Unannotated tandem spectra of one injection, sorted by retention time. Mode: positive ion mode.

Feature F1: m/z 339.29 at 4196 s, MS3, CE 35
[245.3705,100]
[321.4395,90]
[182.8701,77]
[303.2468,64]
[293.2568,47]
[148.9163,45]
[240.7838,40]
[265.1629,39]
[100.6528,37]
[297.4033,34]
[213.0059,24]
[159.0885,18]
[191.2029,18]

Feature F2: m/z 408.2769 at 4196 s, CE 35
[390.2816,100]
[341.3696,24]
[391.2740,20]
[271.2141,14]
[335.8282,11]
[372.3243,11]
[355.3004,10]
[389.3375,9]
[196.9855,8]
[347.7282,7]
[359.1456,7]
[374.7165,6]
[348.3893,6]
[253.0516,5]
[362.0276,4]
[248.9825,4]
[345.1463,4]
[123.1056,4]
[224.9489,4]
[298.7295,3]
[142.9567,3]
[242.2693,3]
[258.2190,3]
[300.1554,2]
[200.9962,2]
[337.0716,2]
[334.3214,2]
[158.9801,2]

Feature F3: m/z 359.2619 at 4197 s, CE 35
[341.2561,100]
[251.2465,10]
[269.1227,6]
[317.0622,6]
[324.1371,5]
[350.7978,4]
[274.1915,3]
[331.3638,3]
[133.1733,2]
[148.8892,2]
[197.0767,2]
[224.9408,2]
[174.9480,1]
[328.8971,1]
[121.0141,1]

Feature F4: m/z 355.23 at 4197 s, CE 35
[337.2120,100]
[313.8462,23]
[187.1115,3]
[224.9170,2]
[265.2003,2]
[239.1072,2]
[243.0816,2]
[217.1109,2]
[315.0187,2]
[193.0193,1]
[319.1952,1]
[200.0617,1]
[331.9736,1]
[338.4053,1]
[311.3816,1]
[307.2754,1]
[299.2831,1]
[291.2180,1]
[227.2733,1]
[225.9946,1]

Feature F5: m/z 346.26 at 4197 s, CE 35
[315.1721,100]
[294.0447,60]
[329.2628,57]
[169.0079,52]
[252.8820,52]
[247.2167,51]
[310.2251,48]
[256.9479,32]
[154.9879,27]
[311.0839,24]
[293.2716,18]
[209.1143,16]
[183.0341,16]
[227.2386,14]
[275.2577,13]
[326.3526,13]
[152.9941,11]
[150.9570,10]
[237.2168,9]
[277.2510,9]
[317.3468,6]
[134.9319,6]
[225.2053,5]
[244.1327,5]

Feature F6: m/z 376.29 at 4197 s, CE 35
[359.2089,100]
[341.4120,76]
[340.6964,63]
[277.0966,33]
[262.1715,23]
[325.1656,22]
[191.0332,15]
[348.1631,13]
[285.9704,12]
[334.6952,11]
[213.7550,10]
[283.2804,8]
[330.2622,7]
[309.2967,7]
[297.1998,6]
[255.1116,6]
[150.9599,6]
[288.1771,5]
[316.2701,5]
[299.1295,5]
[327.2336,4]
[181.0447,3]

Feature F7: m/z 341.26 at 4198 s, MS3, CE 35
[323.3622,100]
[247.2983,34]
[213.1445,22]
[163.2543,20]
[259.2467,16]
[157.9700,13]
[173.1956,10]
[241.0435,9]
[107.1035,8]
[165.1037,7]
[209.9421,7]

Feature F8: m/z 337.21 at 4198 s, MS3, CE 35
[319.2707,100]
[243.4406,27]
[283.4773,24]
[305.1008,12]
[191.0985,10]
[109.0062,10]
[203.0860,8]
[137.0630,8]
[189.2574,8]
[253.3734,7]
[205.4219,7]
[277.4719,6]
[278.9958,6]
[145.2201,6]
[294.9757,6]
[225.3579,5]
[249.3424,5]
[250.7071,5]
[226.7470,5]
[209.2659,5]
[213.0688,5]
[239.1389,4]
[187.2482,4]

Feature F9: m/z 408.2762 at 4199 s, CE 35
[391.2939,100]
[390.1271,99]
[341.3648,61]
[373.1392,38]
[362.9146,35]
[367.2283,28]
[323.0203,22]
[246.7707,19]
[286.0431,17]
[223.0188,15]
[355.8493,13]
[265.3127,12]
[295.1528,12]
[372.2729,11]
[343.0038,11]
[286.7845,9]
[285.1198,9]
[366.3106,9]
[257.0667,8]
[206.9660,8]
[359.3690,7]
[288.1403,7]
[355.0485,7]
[233.0487,6]
[377.3300,6]
[209.2017,6]
[364.1137,5]
[270.8735,4]
[319.1653,3]
[155.0661,3]
[255.1373,3]

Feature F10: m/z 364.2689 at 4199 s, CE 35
[347.2312,100]
[346.3602,99]
[297.1910,42]
[259.1563,36]
[354.9978,36]
[215.1269,33]
[329.1133,33]
[197.2352,30]
[318.0820,29]
[207.9756,29]
[222.9208,27]
[185.1158,22]
[202.9871,22]
[170.8791,18]
[279.0704,16]
[274.8297,15]
[225.2211,15]
[135.0776,12]
[305.2623,11]
[145.0343,9]
[317.2200,9]
[117.0406,8]
[186.9185,8]
[301.1349,7]
[311.2337,7]
[130.8341,6]
[244.9669,5]
[179.1594,4]

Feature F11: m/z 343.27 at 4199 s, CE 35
[325.3030,100]
[307.3209,4]
[326.3165,1]
[213.1822,1]
[294.2820,1]
[243.2632,1]
[122.9605,1]

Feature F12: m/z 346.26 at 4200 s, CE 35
[275.2313,100]
[328.1598,61]
[297.1904,47]
[293.1689,33]
[227.0690,31]
[329.2366,30]
[311.2890,26]
[327.0253,25]
[315.1683,22]
[241.0724,15]
[200.9471,14]
[151.1724,14]
[337.7213,13]
[221.1369,12]
[195.1794,12]
[284.8247,12]
[133.0300,12]
[225.2576,11]
[234.9880,11]
[257.0670,9]
[187.1613,8]
[107.1008,8]
[309.8764,8]
[308.9703,8]
[254.9373,7]
[171.9670,7]
[286.3025,7]
[175.0864,7]
[223.0780,6]
[253.2974,6]
[298.2067,6]
[250.1177,6]
[251.3075,5]
[332.2340,5]
[101.0429,5]
[113.1279,5]

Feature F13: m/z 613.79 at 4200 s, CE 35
[595.5128,100]
[577.1629,94]
[594.8492,81]
[569.4011,80]
[511.4596,76]
[518.7336,62]
[585.9106,61]
[467.4246,52]
[546.1677,46]
[533.3071,43]
[559.4090,41]
[560.2922,41]
[550.1789,37]
[309.2614,36]
[564.4782,35]
[483.3696,33]
[439.5251,33]
[451.2533,31]
[596.5199,28]
[468.9373,25]
[317.0241,24]
[411.2394,19]
[423.2024,18]
[478.9471,17]
[337.1436,15]
[233.2577,15]
[552.9839,14]
[513.2902,12]
[582.4237,11]
[443.4534,11]
[512.3955,11]
[183.2071,9]
[472.3181,9]

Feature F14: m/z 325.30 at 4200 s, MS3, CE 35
[307.3065,100]
[247.3109,48]
[283.2849,10]
[171.1460,9]
[289.4226,8]
[225.0843,7]
[197.0890,6]
[122.8342,5]
[229.2368,5]
[108.9431,5]
[154.6401,4]
[255.3628,4]
[253.2946,4]
[153.2307,4]
[95.0916,4]
[103.1278,4]
[190.7084,4]
[213.1489,3]
[143.0625,3]
[195.1387,3]
[131.2128,3]
[157.1335,3]
[181.0759,3]
[211.1431,3]
[249.3437,2]
[106.9100,2]
[145.1612,2]
[209.1920,2]
[219.1749,2]
[223.2445,2]
[221.0927,1]
[159.2624,1]
[169.0910,1]
[172.6642,1]
[214.9994,1]

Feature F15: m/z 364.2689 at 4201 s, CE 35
[346.1563,100]
[347.2387,41]
[313.7837,22]
[315.3369,17]
[224.9944,13]
[287.2280,11]
[305.0258,11]
[206.9374,10]
[141.0417,10]
[311.2599,9]
[295.3604,8]
[202.9703,7]
[328.7252,7]
[187.0207,7]
[275.1227,7]
[155.1391,5]
[329.3433,5]
[263.8888,5]
[124.9277,5]
[139.1597,5]
[204.9355,5]
[169.1114,4]
[201.1911,4]
[263.1520,4]
[121.1478,4]
[150.9394,4]
[107.0851,4]
[188.2211,3]
[274.1738,3]
[135.1613,3]
[355.7546,3]
[333.2783,3]
[292.9901,2]
[251.8835,2]
[216.9332,2]
[145.1124,2]

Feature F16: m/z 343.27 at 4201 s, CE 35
[325.2477,100]
[307.0766,3]
[297.0496,2]
[312.0470,1]
[282.9486,1]

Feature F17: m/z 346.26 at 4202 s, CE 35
[328.3748,100]
[297.0467,63]
[329.2154,45]
[235.1449,39]
[311.3872,34]
[275.2937,28]
[292.7717,26]
[302.8254,20]
[248.9323,14]
[167.0029,10]
[201.1798,10]
[175.1512,9]
[202.2318,9]
[279.3383,8]
[221.0644,8]
[211.0735,7]
[261.3179,7]
[181.1442,7]
[112.9762,6]
[222.8088,6]
[177.1904,5]
[253.2264,5]
[286.0963,4]
[209.1598,4]
[276.0037,3]
[141.0905,3]
[315.0850,3]
[185.2230,3]
[117.1226,2]
[138.9663,2]
[196.8840,2]
[163.0208,2]

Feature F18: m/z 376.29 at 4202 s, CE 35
[341.2258,100]
[358.2218,71]
[326.9868,66]
[359.0562,64]
[345.2007,39]
[313.1943,34]
[268.1099,29]
[289.2529,28]
[285.1595,23]
[318.0408,23]
[151.0866,21]
[296.9608,21]
[209.2647,19]
[249.3004,15]
[277.2249,15]
[301.2117,15]
[263.2068,15]
[321.3424,14]
[339.0797,14]
[117.0030,14]
[330.2739,12]
[328.2524,12]
[339.9025,11]
[193.0927,11]
[247.0818,9]
[305.1607,9]
[302.0877,8]
[288.2879,8]
[188.9537,8]
[271.2315,8]
[157.0542,7]
[125.1240,6]
[185.1409,6]
[138.9967,4]
[316.0018,4]
[168.9534,4]

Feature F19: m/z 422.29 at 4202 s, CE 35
[404.2927,100]
[355.1409,55]
[227.1409,37]
[386.2881,35]
[297.3459,32]
[187.0631,31]
[293.2141,28]
[391.1085,27]
[265.2943,26]
[387.1378,25]
[373.1800,25]
[285.3457,24]
[279.0963,23]
[362.3625,18]
[269.1854,16]
[273.0931,15]
[381.0061,14]
[319.2174,13]
[351.1971,11]
[378.2427,11]
[311.2240,10]
[405.3268,9]
[261.2595,9]
[344.7765,9]
[414.4191,8]
[213.2012,8]
[275.3370,8]
[283.0957,8]
[190.1989,8]
[173.1018,7]
[239.1225,7]
[215.0812,6]
[243.1262,6]
[198.8961,5]
[377.1606,5]
[327.3592,5]

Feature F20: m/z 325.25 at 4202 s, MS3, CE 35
[307.1726,100]
[247.2617,21]
[171.0515,16]
[297.2286,10]
[283.1897,9]
[279.1425,6]
[239.0116,6]
[156.9675,5]
[249.4397,5]
[174.8467,5]
[125.2452,5]
[207.1184,5]
[213.2428,4]
[243.1323,4]
[117.0935,4]
[97.0265,3]
[215.3435,3]
[197.2825,3]
[201.1744,3]
[209.2687,3]
[219.1375,2]
[149.0454,2]
[119.0887,2]
[251.2339,2]
[265.4782,2]
[122.9061,2]
[185.2411,2]

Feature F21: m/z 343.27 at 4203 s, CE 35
[325.2725,100]
[307.2925,10]
[135.1372,2]
[309.1929,2]
[165.1718,2]
[308.3421,2]
[326.2339,2]
[268.9379,2]
[162.1221,1]
[210.8466,1]
[258.8111,1]
[279.3051,1]
[185.0182,1]

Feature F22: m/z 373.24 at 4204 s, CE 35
[355.3158,100]
[244.9922,24]
[345.9619,22]
[235.0494,15]
[287.1496,13]
[362.7757,13]
[327.3065,13]
[154.9743,12]
[269.1065,10]
[312.9020,10]
[170.9156,7]
[317.8570,7]
[280.0876,6]
[203.0303,6]
[265.1662,4]
[247.2986,4]
[241.0995,3]

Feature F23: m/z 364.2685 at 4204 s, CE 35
[346.1200,100]
[228.0161,26]
[217.9468,23]
[209.1026,19]
[167.0157,17]
[148.8482,17]
[352.8129,14]
[295.3653,13]
[227.1429,13]
[271.1161,11]
[327.0180,11]
[252.2487,9]
[163.2062,9]
[346.7211,8]
[304.9864,8]
[182.9480,7]
[195.2302,7]
[321.3793,6]
[205.2565,6]
[310.7502,5]
[332.0368,5]
[335.2582,4]
[287.3268,4]
[283.2813,3]

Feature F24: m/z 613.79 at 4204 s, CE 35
[380.3473,100]
[595.4307,82]
[582.4780,51]
[299.3468,41]
[583.5939,30]
[529.8959,26]
[332.8863,26]
[563.0814,25]
[578.2078,24]
[408.4277,21]
[483.4361,15]

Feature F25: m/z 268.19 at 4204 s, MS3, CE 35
[212.0664,100]
[252.3263,4]
[184.1485,2]
[131.0086,1]
[259.9380,1]

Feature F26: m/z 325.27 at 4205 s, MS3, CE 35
[307.3263,100]
[247.2829,33]
[194.9747,18]
[211.1917,15]
[149.1075,13]
[225.2025,12]
[297.1324,10]
[129.0093,7]
[109.0771,6]
[184.8725,6]
[122.6875,6]
[309.5226,5]
[171.0854,5]
[95.0796,4]
[197.2584,4]
[201.0829,4]
[202.9888,4]
[271.3311,4]
[182.9262,4]
[253.1683,3]
[251.0430,3]
[142.9846,3]
[126.9559,3]
[114.9895,3]
[237.1010,3]
[312.2202,3]
[167.2633,2]
[283.4702,2]
[135.1305,2]
[150.8676,2]
[177.1418,2]
[228.9221,2]
[163.2838,2]
[165.2729,2]

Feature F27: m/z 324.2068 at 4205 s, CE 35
[268.2430,100]
[282.9089,2]
[212.1715,2]
[264.0309,1]

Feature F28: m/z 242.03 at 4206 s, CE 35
[200.8747,100]
[224.1948,8]
[225.0166,3]
[121.0780,3]
[181.1765,2]
[223.1631,2]
[197.0505,2]
[183.2054,2]
[213.9114,2]
[141.0488,2]

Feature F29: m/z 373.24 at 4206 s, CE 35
[355.2307,100]
[337.1599,19]
[327.2067,18]
[279.2145,16]
[282.2077,8]
[308.9133,8]
[255.2767,7]
[219.2244,7]
[299.0929,7]
[311.3886,6]
[146.9483,6]
[186.1503,5]
[194.9723,4]
[174.9029,4]
[145.9385,4]
[352.2308,3]
[179.1026,3]
[211.0121,3]
[293.8954,3]
[271.2032,3]
[329.2241,2]
[117.0162,2]
[257.8942,2]
[172.9681,2]
[281.3287,2]
[324.0729,2]
[238.0276,1]
[339.2111,1]

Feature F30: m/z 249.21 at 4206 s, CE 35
[172.9720,100]
[231.1421,34]
[114.8668,19]
[203.0119,6]
[213.2050,6]
[218.9298,6]
[137.0059,6]
[228.8618,5]
[165.1033,4]
[221.2243,4]
[189.2135,3]
[195.2479,3]
[83.0549,2]
[207.1835,2]
[232.0004,2]
[159.2028,1]
[185.1671,1]
[183.0094,1]

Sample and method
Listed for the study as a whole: food metagenome, blank sample
Mass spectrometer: LTQ-FT (Thermo Fisher Scientific)
Sample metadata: food: Lactic acid bacteria beverages; organism: food metagenome
Project: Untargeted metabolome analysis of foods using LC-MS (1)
